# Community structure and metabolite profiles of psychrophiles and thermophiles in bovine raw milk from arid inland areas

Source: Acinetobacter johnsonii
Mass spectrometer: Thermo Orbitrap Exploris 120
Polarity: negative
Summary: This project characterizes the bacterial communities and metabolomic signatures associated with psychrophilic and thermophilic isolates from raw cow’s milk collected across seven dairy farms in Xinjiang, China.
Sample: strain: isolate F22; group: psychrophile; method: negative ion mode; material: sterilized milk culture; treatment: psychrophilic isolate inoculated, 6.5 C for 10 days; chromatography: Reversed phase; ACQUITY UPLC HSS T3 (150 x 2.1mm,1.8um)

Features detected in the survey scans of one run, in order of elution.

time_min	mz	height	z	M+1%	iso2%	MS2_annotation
6.82	846.6810	1.8e5	-	-	-
6.83	297.2443	1.9e6	1	22	-	C18H33O3-
6.83	672.4715	8.1e5	-	-	-
6.83	831.5985	4.9e5	-	-	-
6.83	546.4215	3.8e5	-	-	-
6.83	861.5518	3.2e5	-	-	-
6.83	735.5237	3.0e5	1	56	-
6.83	859.6280	2.9e5	-	-	-
6.83	778.5636	2.4e5	1	39	-
6.83	551.3097	4.9e6	1	45	20
6.83	605.2974	1.3e6	1	41	51
6.83	805.5814	8.7e5	1	58	-
6.83	716.5250	6.9e5	-	-	-
6.83	695.4678	6.5e5	1	42	-	PA 36:4, C39H69O8P [M-H]-
6.83	603.4083	5.5e5	1	44	-
6.83	632.3168	5.4e5	1	43	28
6.83	469.3336	5.2e5	1	33	-
6.83	754.5478	4.7e5	-	-	-
6.83	687.2570	4.4e5	-	-	-
6.83	935.5972	3.3e5	-	-	-
6.83	707.4898	2.8e5	1	49	-
6.83	694.4569	2.7e5	-	-	-
6.83	331.2684	2.7e5	-	-	-
6.83	369.3017	2.2e5	-	-	-
6.83	423.1825	2.1e5	-	-	-
6.83	629.5207	2.1e5	-	-	-
6.83	674.5165	2.0e5	-	-	-
6.83	828.5763	1.9e5	-	-	-
6.83	593.8754	1.8e5	-	-	-
6.83	459.2799	1.8e5	-	-	-
6.83	618.4429	1.8e5	-	-	-
6.84	347.1723	8.4e6	1	20	6
6.84	615.3262	2.1e6	1	45	22
6.84	301.1668	1.1e6	1	17	-
6.84	834.6176	7.0e5	-	-	-
6.84	723.4787	5.8e5	-	-	-
6.84	491.3222	5.4e5	1	20	-
6.84	337.1438	4.8e5	-	-	-
6.84	549.3582	3.7e5	-	-	-
6.84	822.5804	3.4e5	-	-	-
6.84	845.6791	3.0e5	-	-	-
6.84	349.2242	2.6e5	-	-	-
6.84	339.1405	2.4e5	-	-	-
6.84	661.3769	2.4e5	1	41	-
6.84	744.6379	2.1e5	-	-	-
6.84	686.4777	2.1e5	-	-	-
6.84	171.1395	1.9e5	-	-	-
6.84	614.3951	1.7e5	-	-	-
6.84	323.1722	4.1e5	-	-	-
6.84	693.4745	1.8e5	-	-	-
6.85	730.4717	3.5e5	2	101	-
6.85	724.9897	2.7e5	-	-	-
6.86	548.4008	1.8e6	1	36	-
6.86	445.2226	6.1e5	-	-	-
6.86	688.2581	2.9e5	-	-	-
6.86	457.2494	2.7e5	-	-	-
6.86	903.5931	1.7e5	-	-	-
6.86	714.5104	1.7e6	-	-	-	PE 34:2, C39H74NO8P [M-H]-
6.86	674.4851	7.8e5	-	-	-
6.86	742.5468	7.5e5	1	35	-
6.86	669.4531	4.7e5	-	-	-
6.86	697.4839	4.5e5	-	-	-
6.86	355.3224	3.8e5	-	-	-
6.86	377.2418	3.2e5	-	-	-
6.86	730.5415	3.0e5	1	49	-
6.86	854.5935	2.3e5	-	-	-
6.86	801.5550	2.2e5	-	-	-
6.86	377.2488	2.2e5	-	-	-
6.86	932.7073	1.9e5	-	-	-
6.87	369.3382	4.7e5	1	31	-
6.87	755.5566	2.9e5	-	-	-
6.87	740.5258	2.8e5	-	-	-
6.87	602.4481	2.0e6	1	33	12
6.87	295.2287	3.2e5	-	-	-
6.87	712.4903	1.7e5	2	74	-
6.88	620.4583	3.7e5	-	-	-
6.89	455.2513	3.5e6	1	29	-
6.89	671.4683	2.2e6	-	-	-	PA 34:2, C37H69O8P [M-H]-
6.89	299.2024	1.8e6	1	21	-
6.89	631.4782	8.6e5	1	47	-
6.89	733.5050	6.6e5	-	-	-	PG 33:1, C39H75O10P [M-H]-
6.89	698.5966	4.3e5	1	52	-
6.89	728.5328	2.7e5	-	-	-
6.89	862.5554	1.8e5	1	66	-
6.89	877.5098	1.8e5	-	-	-
6.89	757.5765	1.8e5	-	-	-
6.89	493.3372	1.4e6	1	35	-
6.89	647.4681	9.6e5	-	-	-
6.89	590.4484	6.7e5	1	28	-
6.89	395.1904	4.9e5	-	-	-
6.89	860.6426	3.3e5	-	-	-
6.89	580.3661	2.4e5	-	-	-
6.89	295.2651	1.9e5	-	-	-
6.89	949.6130	1.8e5	-	-	-
6.89	865.5911	1.8e5	-	-	-
6.90	114.9344	1.5e6	-	-	-
6.90	722.9751	4.4e5	-	-	-
6.90	297.0479	2.9e5	-	-	-
6.90	604.4817	2.1e5	-	-	-
6.91	549.8597	2.7e5	-	-	-
6.91	377.2990	2.6e5	-	-	-
6.92	117.9290	3.4e6	-	-	-
6.92	698.4852	2.2e5	-	-	-
6.92	588.4323	2.4e6	1	37	-	C32H62NO6S-
6.92	699.5016	5.7e5	-	-	-
6.92	701.5145	5.0e5	-	-	-
6.92	712.4887	2.4e5	-	-	-
6.92	630.3902	2.1e5	-	-	-
6.92	861.6496	1.9e5	-	-	-
6.92	699.9829	1.8e5	-	-	-
6.93	722.4730	4.9e5	-	-	-
6.93	116.9233	2.1e5	-	-	-
6.93	325.2182	1.8e5	-	-	-
6.94	505.3946	2.3e7	1	32	4
6.94	885.5534	3.7e5	-	-	-
6.94	648.4714	3.6e5	-	-	-
6.94	646.4752	3.1e5	-	-	-
6.94	508.3948	3.1e5	-	-	-
6.94	888.6772	2.2e5	-	-	-
6.94	462.0996	2.0e5	-	-	-
6.94	750.5407	1.7e5	-	-	-
6.94	503.3785	1.4e6	1	35	-
6.94	616.4635	6.0e5	1	39	-
6.94	675.4968	5.9e5	1	43	-
6.94	723.9825	4.6e5	-	-	-
6.94	628.4637	4.5e5	1	41	-
6.94	632.4570	4.3e5	1	39	-
6.94	409.2458	4.1e5	-	-	-
6.94	575.4737	3.1e5	-	-	-
6.94	702.5165	2.5e5	-	-	-
6.94	605.3231	2.4e5	-	-	-
6.95	727.5308	5.4e5	-	-	-
6.95	469.3340	2.4e5	-	-	-
6.95	795.5974	1.7e5	-	-	-
6.95	835.5350	1.7e5	-	-	-
6.96	495.3525	1.1e6	1	28	-
6.96	515.2185	2.7e5	-	-	-
6.96	649.3165	2.2e5	-	-	-
6.96	503.3981	3.7e5	1	29	-
6.96	886.5555	2.3e5	-	-	-
6.96	519.3728	2.2e5	-	-	-
6.96	670.4562	2.1e5	-	-	-
6.96	539.3563	1.9e5	-	-	-
6.96	583.1213	1.8e5	-	-	-
6.97	708.4746	4.0e5	1	57	-
6.97	600.4325	2.3e5	-	-	-
6.97	572.4374	2.9e5	-	-	-
6.98	337.1883	8.9e5	1	20	-
6.98	291.1825	3.8e5	-	-	-
6.98	833.5232	2.7e5	-	-	-
6.98	722.5094	1.8e5	-	-	-
6.98	803.5647	1.7e5	-	-	-
6.98	653.1638	5.0e5	-	-	-
6.98	513.2209	3.9e5	-	-	-
6.99	625.4162	1.0e6	1	40	-
6.99	467.2152	3.2e5	-	-	-
6.99	297.0479	2.7e5	-	-	-
6.99	116.9231	2.5e5	-	-	-
6.99	293.1592	2.3e5	-	-	-
6.99	611.1165	1.9e5	-	-	-
7.00	634.4744	9.1e5	1	47	-
7.00	701.6150	2.0e5	-	-	-
7.00	590.4479	3.2e6	1	36	6	C32H64NO6S-
7.00	604.4627	2.3e6	1	43	-
7.00	299.2601	4.5e5	-	-	-
7.00	642.4793	4.1e5	1	36	-
7.00	606.4779	1.9e5	-	-	-
7.02	580.3411	6.6e5	1	41	-
7.02	545.4257	3.9e5	-	-	-
7.02	323.1546	8.6e5	1	23	-
7.02	397.2031	3.5e5	-	-	-
7.02	761.5354	3.5e5	-	-	-
7.03	395.3902	4.2e5	-	-	-
7.04	722.4898	5.9e5	-	-	-
7.04	117.9290	5.4e6	-	-	-
7.04	375.2583	2.3e5	-	-	-
7.05	451.2749	4.6e5	-	-	-
7.05	874.5808	2.0e5	-	-	-
7.05	713.6159	1.8e5	-	-	-
7.05	576.1871	1.7e5	-	-	-
7.05	602.4483	8.9e5	-	-	-
7.05	614.4479	3.5e5	-	-	-
7.06	116.9237	3.5e5	-	-	-
7.06	572.4371	2.2e5	-	-	-
7.06	674.5160	1.7e5	-	-	-
7.06	455.2675	2.8e5	-	-	-
7.07	529.2822	1.7e6	1	41	-
7.07	603.4511	3.1e5	-	-	-
7.07	717.4736	1.7e5	-	-	-
7.07	574.4530	1.8e6	1	40	-
7.07	576.4316	9.4e5	1	36	-
7.07	447.0656	7.3e5	1	39	24
7.07	873.5783	3.6e5	-	-	-
7.07	719.4895	3.6e5	-	-	-
7.07	519.2562	2.0e5	-	-	-
7.07	618.4793	4.7e6	1	44	11
7.07	605.4783	4.1e5	-	-	-
7.08	604.4611	5.8e5	-	-	-
7.08	301.2182	2.8e5	-	-	-
7.08	369.2438	3.7e6	1	27	-	C24H33O3-
